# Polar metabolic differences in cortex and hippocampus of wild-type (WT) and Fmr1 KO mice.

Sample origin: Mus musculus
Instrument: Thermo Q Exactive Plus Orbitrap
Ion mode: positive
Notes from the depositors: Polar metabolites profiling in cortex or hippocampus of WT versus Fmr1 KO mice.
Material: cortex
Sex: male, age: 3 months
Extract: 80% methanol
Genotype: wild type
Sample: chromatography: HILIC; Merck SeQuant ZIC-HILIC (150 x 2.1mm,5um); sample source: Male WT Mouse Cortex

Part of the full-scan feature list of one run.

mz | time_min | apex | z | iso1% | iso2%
932.885 | 13.53 | 1.5e5 | 2 | 74 | -
738.072 | 13.53 | 1.3e5 | - | - | -
840.397 | 13.53 | 1.2e5 | - | - | -
884.734 | 13.56 | 2.4e5 | - | - | -
934.940 | 13.56 | 1.3e5 | - | - | -
840.650 | 13.56 | 1.2e5 | - | - | -
739.931 | 13.56 | 9.8e4 | - | - | -
309.094 | 13.56 | 4.9e4 | - | - | -
738.205 | 13.58 | 1.1e5 | - | - | -
716.031 | 13.58 | 7.5e4 | - | - | -
149.060 | 13.58 | 5.1e4 | - | - | -
85.076 | 13.58 | 4.8e4 | - | - | -
989.054 | 13.61 | 1.2e5 | - | - | -
800.478 | 13.61 | 9.0e4 | - | - | -
201.972 | 13.61 | 4.9e4 | - | - | -
932.720 | 13.63 | 7.2e4 | - | - | -
988.996 | 13.68 | 1.5e5 | - | - | -
800.577 | 13.68 | 9.7e4 | - | - | -
987.758 | 13.68 | 7.1e4 | - | - | -
156.138 | 13.68 | 4.9e4 | - | - | -
232.169 | 13.70 | 4.6e4 | - | - | -
124.076 | 13.70 | 4.5e4 | - | - | -
884.629 | 13.78 | 2.2e5 | - | - | -
840.448 | 13.78 | 1.5e5 | - | - | -
884.419 | 13.78 | 1.5e5 | - | - | -
840.549 | 13.78 | 9.7e4 | - | - | -
883.786 | 13.80 | 9.9e4 | - | - | -
757.081 | 13.80 | 6.1e4 | - | - | -
297.242 | 13.80 | 5.2e4 | - | - | -
193.122 | 13.83 | 5.4e4 | - | - | -
101.116 | 13.83 | 5.2e4 | - | - | -
251.200 | 13.85 | 4.2e4 | - | - | -
840.700 | 13.87 | 7.8e4 | - | - | -
932.940 | 13.90 | 1.1e5 | - | - | -
203.223 | 13.90 | 4.5e4 | - | - | -
933.552 | 13.92 | 3.0e5 | - | - | -
182.165 | 13.92 | 5.8e4 | - | - | -
81.070 | 13.92 | 4.7e4 | - | - | -
175.131 | 13.92 | 4.0e4 | - | - | -
157.134 | 13.92 | 3.8e4 | - | - | -
884.681 | 13.95 | 2.5e5 | - | - | -
314.269 | 13.95 | 6.4e4 | - | - | -
123.081 | 13.95 | 4.8e4 | - | - | -
105.070 | 13.95 | 4.5e4 | - | - | -
134.118 | 13.95 | 4.1e4 | - | - | -
934.164 | 13.97 | 1.0e5 | - | - | -
932.667 | 13.97 | 7.7e4 | - | - | -
83.015 | 13.97 | 4.7e4 | - | - | -
840.498 | 14.00 | 8.0e4 | - | - | -
102.055 | 14.00 | 5.5e4 | - | - | -
146.081 | 14.00 | 5.0e4 | - | - | -
716.597 | 14.02 | 2.1e5 | - | - | -
762.385 | 14.02 | 1.0e5 | - | - | -
118.091 | 14.02 | 5.0e4 | - | - | -
188.130 | 14.02 | 4.7e4 | - | - | -
202.217 | 14.02 | 4.5e4 | - | - | -
811.876 | 14.04 | 2.9e5 | - | - | -
761.134 | 14.04 | 2.3e5 | 2 | 48 | -
716.538 | 14.04 | 2.1e5 | - | - | -
869.935 | 14.04 | 1.2e5 | - | - | -
869.724 | 14.04 | 9.1e4 | - | - | -
870.151 | 14.04 | 8.1e4 | - | - | -
814.277 | 14.04 | 6.6e4 | - | - | -
125.107 | 14.04 | 5.6e4 | - | - | -
105.074 | 14.04 | 5.5e4 | - | - | -
934.995 | 14.04 | 5.2e4 | - | - | -
761.259 | 14.07 | 3.2e5 | 1 | 31 | -
812.008 | 14.07 | 3.0e5 | - | - | -
933.608 | 14.07 | 2.7e5 | - | - | -
884.470 | 14.07 | 1.6e5 | - | - | -
870.008 | 14.07 | 9.8e4 | - | - | -
760.191 | 14.07 | 9.6e4 | - | - | -
932.886 | 14.07 | 8.1e4 | - | - | -
884.946 | 14.07 | 8.0e4 | - | - | -
761.383 | 14.09 | 3.9e5 | - | - | -
761.196 | 14.09 | 3.9e5 | - | - | -
811.943 | 14.09 | 2.7e5 | 1 | 30 | -
869.795 | 14.09 | 2.0e5 | - | - | -
762.695 | 14.09 | 1.8e5 | - | - | -
869.865 | 14.09 | 1.6e5 | - | - | -
716.419 | 14.09 | 1.2e5 | - | - | -
760.256 | 14.09 | 1.2e5 | - | - | -
761.695 | 14.09 | 1.1e5 | - | - | -
812.343 | 14.09 | 8.4e4 | - | - | -
813.143 | 14.12 | 2.3e5 | 1 | 31 | -
761.508 | 14.12 | 2.2e5 | - | - | -
716.772 | 14.12 | 2.0e5 | - | - | -
811.809 | 14.12 | 2.0e5 | - | - | -
811.740 | 14.12 | 1.9e5 | 3 | 200 | -
761.070 | 14.12 | 1.8e5 | - | - | -
812.209 | 14.12 | 1.8e5 | - | - | -
812.273 | 14.12 | 1.2e5 | - | - | -
813.274 | 14.12 | 1.1e5 | - | - | -
811.677 | 14.12 | 9.4e4 | - | - | -
159.075 | 14.12 | 5.0e4 | - | - | -
761.321 | 14.14 | 5.2e5 | - | - | -
716.655 | 14.14 | 1.7e5 | - | - | -
813.076 | 14.14 | 1.5e5 | - | - | -
716.480 | 14.14 | 1.4e5 | - | - | -
813.008 | 14.14 | 1.3e5 | 3 | 92 | -
716.713 | 14.14 | 1.3e5 | - | - | -
870.220 | 14.14 | 8.0e4 | - | - | -
762.634 | 14.17 | 1.0e5 | - | - | -
810.873 | 14.17 | 7.2e4 | - | - | -
886.680 | 14.17 | 6.7e4 | - | - | -
219.174 | 14.17 | 5.2e4 | - | - | -
232.169 | 14.17 | 4.9e4 | - | - | -
761.445 | 14.19 | 3.0e5 | - | - | -
932.717 | 14.19 | 7.0e4 | - | - | -
932.940 | 14.19 | 6.3e4 | - | - | -
251.200 | 14.19 | 4.1e4 | - | - | -
812.141 | 14.22 | 2.4e5 | - | - | -
761.572 | 14.22 | 1.9e5 | - | - | -
813.408 | 14.22 | 9.3e4 | - | - | -
936.776 | 14.22 | 4.5e4 | - | - | -
989.114 | 14.26 | 9.9e4 | - | - | -
840.648 | 14.26 | 5.7e4 | - | - | -
988.877 | 14.29 | 3.3e5 | - | - | -
240.142 | 14.29 | 4.7e4 | - | - | -
762.447 | 14.31 | 1.7e5 | - | - | -
314.269 | 14.31 | 4.8e4 | - | - | -
840.500 | 14.34 | 1.2e5 | - | - | -
762.509 | 14.34 | 5.0e4 | - | - | -
218.186 | 14.34 | 4.9e4 | - | - | -
139.075 | 14.34 | 4.1e4 | - | - | -
762.573 | 14.36 | 1.5e5 | - | - | -
932.774 | 14.39 | 7.7e4 | - | - | -
137.046 | 14.39 | 4.2e4 | - | - | -
932.823 | 14.41 | 8.2e4 | - | - | -
157.170 | 14.41 | 4.4e4 | - | - | -
152.107 | 14.41 | 4.0e4 | - | - | -
139.050 | 14.43 | 4.4e4 | - | - | -
212.087 | 14.46 | 5.4e4 | - | - | -
145.134 | 14.46 | 5.0e4 | - | - | -
89.108 | 14.46 | 4.4e4 | - | - | -
148.060 | 14.46 | 4.3e4 | - | - | -
884.893 | 14.48 | 1.4e5 | - | - | -
933.387 | 14.48 | 6.5e4 | - | - | -
118.091 | 14.48 | 5.6e4 | - | - | -
934.773 | 14.48 | 5.5e4 | - | - | -
176.961 | 14.48 | 4.0e4 | - | - | -
83.015 | 14.51 | 4.7e4 | - | - | -
884.734 | 14.53 | 1.4e5 | - | - | -
988.642 | 14.56 | 2.4e5 | - | - | -
840.448 | 14.56 | 1.1e5 | - | - | -
109.076 | 14.56 | 4.5e4 | - | - | -
201.973 | 14.56 | 4.2e4 | - | - | -
97.065 | 14.56 | 4.0e4 | - | - | -
313.175 | 14.56 | 3.9e4 | - | - | -
761.320 | 14.58 | 1.1e5 | - | - | -
216.157 | 14.58 | 9.3e4 | - | - | -
840.600 | 14.58 | 9.0e4 | - | - | -
186.114 | 14.58 | 6.1e4 | - | - | -
172.112 | 14.58 | 5.5e4 | - | - | -
213.094 | 14.58 | 4.6e4 | - | - | -
739.800 | 14.60 | 7.5e4 | - | - | -
154.086 | 14.60 | 3.9e4 | - | - | -
115.070 | 14.60 | 3.8e4 | - | - | -
933.941 | 14.63 | 2.8e5 | - | - | -
932.884 | 14.63 | 7.5e4 | - | - | -
297.242 | 14.63 | 5.2e4 | - | - | -
175.131 | 14.63 | 4.3e4 | - | - | -
672.573 | 14.65 | 8.5e4 | - | - | -
202.216 | 14.65 | 5.0e4 | - | - | -
187.096 | 14.65 | 4.1e4 | - | - | -
212.105 | 14.65 | 4.0e4 | - | - | -
800.332 | 14.68 | 6.0e4 | - | - | -
212.087 | 14.68 | 4.7e4 | - | - | -
120.972 | 14.70 | 4.5e4 | - | - | -
122.071 | 14.70 | 4.3e4 | - | - | -
177.958 | 14.70 | 3.9e4 | - | - | -
884.944 | 14.75 | 7.4e4 | - | - | -
253.216 | 14.78 | 4.9e4 | - | - | -
203.052 | 14.78 | 4.0e4 | - | - | -
884.840 | 14.80 | 2.1e5 | - | - | -
934.108 | 14.80 | 1.8e5 | - | - | -
988.349 | 14.80 | 1.3e5 | - | - | -
987.583 | 14.82 | 5.4e4 | - | - | -
152.107 | 14.82 | 4.4e4 | - | - | -
158.083 | 14.85 | 1.3e5 | - | - | -
159.075 | 14.85 | 7.9e4 | - | - | -
99.092 | 14.85 | 4.3e4 | - | - | -
198.185 | 14.85 | 3.9e4 | - | - | -
933.496 | 14.87 | 1.3e5 | - | - | -
988.996 | 14.87 | 9.0e4 | - | - | -
100.025 | 14.87 | 5.5e4 | - | - | -
169.134 | 14.87 | 4.4e4 | - | - | -
218.211 | 14.87 | 4.3e4 | - | - | -
156.050 | 14.87 | 4.0e4 | - | - | -
212.164 | 14.90 | 4.8e4 | - | - | -
800.521 | 14.90 | 4.1e4 | - | - | -
163.075 | 14.92 | 3.9e4 | - | - | -
242.175 | 14.92 | 3.7e4 | - | - | -
217.107 | 14.95 | 3.9e4 | - | - | -
155.107 | 14.95 | 3.6e4 | - | - | -
884.788 | 14.99 | 1.7e5 | - | - | -
175.131 | 15.02 | 3.9e4 | - | - | -
148.060 | 15.02 | 3.8e4 | - | - | -
186.185 | 15.02 | 3.6e4 | - | - | -
118.090 | 15.04 | 4.9e4 | - | - | -
187.096 | 15.04 | 4.4e4 | - | - | -
136.112 | 15.04 | 3.5e4 | - | - | -
97.065 | 15.07 | 4.5e4 | - | - | -
233.968 | 15.07 | 4.2e4 | - | - | -
988.584 | 15.09 | 3.4e5 | - | - | -
170.117 | 15.09 | 4.7e4 | - | - | -
111.117 | 15.09 | 4.4e4 | - | - | -
136.950 | 15.09 | 3.8e4 | - | - | -
989.113 | 15.12 | 9.0e4 | - | - | -
222.112 | 15.12 | 4.8e4 | - | - | -
210.196 | 15.12 | 4.6e4 | - | - | -
884.629 | 15.14 | 1.9e5 | - | - | -
139.075 | 15.14 | 4.3e4 | - | - | -
140.011 | 15.14 | 3.9e4 | - | - | -
988.760 | 15.17 | 2.2e5 | - | - | -
154.086 | 15.17 | 5.0e4 | - | - | -
106.087 | 15.19 | 5.3e4 | - | - | -
120.081 | 15.19 | 4.1e4 | - | - | -
126.055 | 15.21 | 4.3e4 | - | - | -
89.108 | 15.21 | 3.9e4 | - | - | -
840.498 | 15.24 | 6.0e4 | - | - | -
160.170 | 15.24 | 5.7e4 | - | - | -
934.052 | 15.26 | 1.1e5 | - | - | -
884.419 | 15.26 | 7.7e4 | - | - | -
761.194 | 15.26 | 5.9e4 | - | - | -
134.118 | 15.26 | 5.1e4 | - | - | -
157.170 | 15.26 | 4.4e4 | - | - | -
133.086 | 15.26 | 3.8e4 | - | - | -
203.052 | 15.26 | 3.8e4 | - | - | -
118.091 | 15.29 | 5.8e4 | - | - | -
182.165 | 15.29 | 5.3e4 | - | - | -
203.223 | 15.31 | 5.2e4 | - | - | -
215.223 | 15.34 | 5.4e4 | - | - | -
120.972 | 15.34 | 3.8e4 | - | - | -
240.142 | 15.36 | 5.3e4 | - | - | -
112.051 | 15.36 | 4.6e4 | - | - | -
164.128 | 15.36 | 4.5e4 | - | - | -
157.134 | 15.36 | 4.5e4 | - | - | -
212.105 | 15.38 | 5.0e4 | - | - | -
243.185 | 15.41 | 8.4e4 | - | - | -
152.057 | 15.41 | 5.2e4 | - | - | -
89.108 | 15.43 | 4.2e4 | - | - | -
136.076 | 15.43 | 3.9e4 | - | - | -
118.083 | 15.46 | 5.8e4 | - | - | -
122.071 | 15.46 | 4.1e4 | - | - | -
313.176 | 15.46 | 4.0e4 | - | - | -
884.472 | 15.48 | 8.6e4 | - | - | -
188.130 | 15.48 | 5.4e4 | - | - | -
152.107 | 15.48 | 4.9e4 | - | - | -
148.060 | 15.48 | 4.5e4 | - | - | -
884.734 | 15.51 | 1.9e5 | - | - | -
212.084 | 15.56 | 5.9e4 | - | - | -
933.498 | 15.58 | 1.4e5 | - | - | -
140.011 | 15.58 | 4.1e4 | - | - | -
126.055 | 15.58 | 4.0e4 | - | - | -
106.087 | 15.58 | 3.3e4 | - | - | -
154.123 | 15.60 | 3.6e4 | - | - | -
172.112 | 15.63 | 1.2e5 | - | - | -
216.157 | 15.63 | 9.5e4 | - | - | -
159.075 | 15.63 | 7.5e4 | - | - | -
840.401 | 15.63 | 5.2e4 | - | - | -
101.108 | 15.63 | 5.0e4 | - | - | -
765.273 | 15.63 | 4.9e4 | - | - | -
153.091 | 15.63 | 4.3e4 | - | - | -
97.065 | 15.65 | 4.2e4 | - | - | -
198.185 | 15.65 | 3.9e4 | - | - | -
389.345 | 15.65 | 3.9e4 | - | - | -
934.052 | 15.68 | 1.0e5 | - | - | -
884.998 | 15.68 | 8.2e4 | - | - | -
166.123 | 15.68 | 3.9e4 | - | - | -
115.070 | 15.70 | 4.2e4 | - | - | -
105.070 | 15.75 | 4.8e4 | - | - | -
452.880 | 15.75 | 4.3e4 | - | - | -
203.052 | 15.75 | 3.9e4 | - | - | -
120.972 | 15.77 | 4.9e4 | - | - | -
154.086 | 15.77 | 4.7e4 | - | - | -
183.102 | 15.77 | 3.8e4 | - | - | -
180.067 | 15.77 | 3.7e4 | - | - | -
884.945 | 15.80 | 9.3e4 | - | - | -
297.242 | 15.80 | 4.5e4 | - | - | -
118.091 | 15.80 | 4.5e4 | - | - | -
934.108 | 15.82 | 8.8e4 | - | - | -
89.108 | 15.82 | 3.5e4 | - | - | -
212.087 | 15.85 | 6.0e4 | - | - | -
288.955 | 15.85 | 4.3e4 | - | - | -
144.102 | 15.85 | 4.1e4 | - | - | -
210.196 | 15.85 | 3.9e4 | - | - | -
107.086 | 15.87 | 3.8e4 | - | - | -
184.073 | 15.90 | 4.9e4 | - | - | -
149.096 | 15.90 | 3.6e4 | - | - | -
988.939 | 15.92 | 8.7e4 | - | - | -
136.076 | 15.92 | 3.5e4 | - | - | -
137.025 | 15.92 | 3.3e4 | - | - | -
118.091 | 15.95 | 4.4e4 | - | - | -
133.086 | 15.95 | 3.8e4 | - | - | -
153.091 | 15.95 | 3.6e4 | - | - | -
934.052 | 15.97 | 9.0e4 | - | - | -
120.081 | 15.99 | 4.3e4 | - | - | -
155.982 | 15.99 | 3.9e4 | - | - | -
182.165 | 16.02 | 4.6e4 | - | - | -
271.226 | 16.02 | 4.4e4 | - | - | -
152.057 | 16.02 | 3.4e4 | - | - | -
288.196 | 16.07 | 4.5e4 | - | - | -
203.052 | 16.07 | 3.9e4 | - | - | -
88.079 | 16.07 | 3.7e4 | - | - | -
988.996 | 16.12 | 6.4e4 | - | - | -
73.077 | 16.14 | 4.1e4 | - | - | -
198.185 | 16.16 | 4.3e4 | - | - | -
157.134 | 16.16 | 3.8e4 | - | - | -
242.175 | 16.19 | 4.6e4 | - | - | -
202.107 | 16.19 | 3.7e4 | - | - | -
182.009 | 16.19 | 3.5e4 | - | - | -
325.143 | 16.21 | 4.1e4 | - | - | -
933.886 | 16.24 | 2.5e5 | - | - | -
215.094 | 16.24 | 4.1e4 | - | - | -
183.102 | 16.26 | 4.3e4 | - | - | -
933.776 | 16.29 | 2.0e5 | - | - | -
884.892 | 16.29 | 7.2e4 | - | - | -
169.134 | 16.31 | 4.1e4 | - | - | -
220.133 | 16.31 | 3.5e4 | - | - | -
884.840 | 16.36 | 9.8e4 | - | - | -
137.025 | 16.38 | 3.6e4 | - | - | -
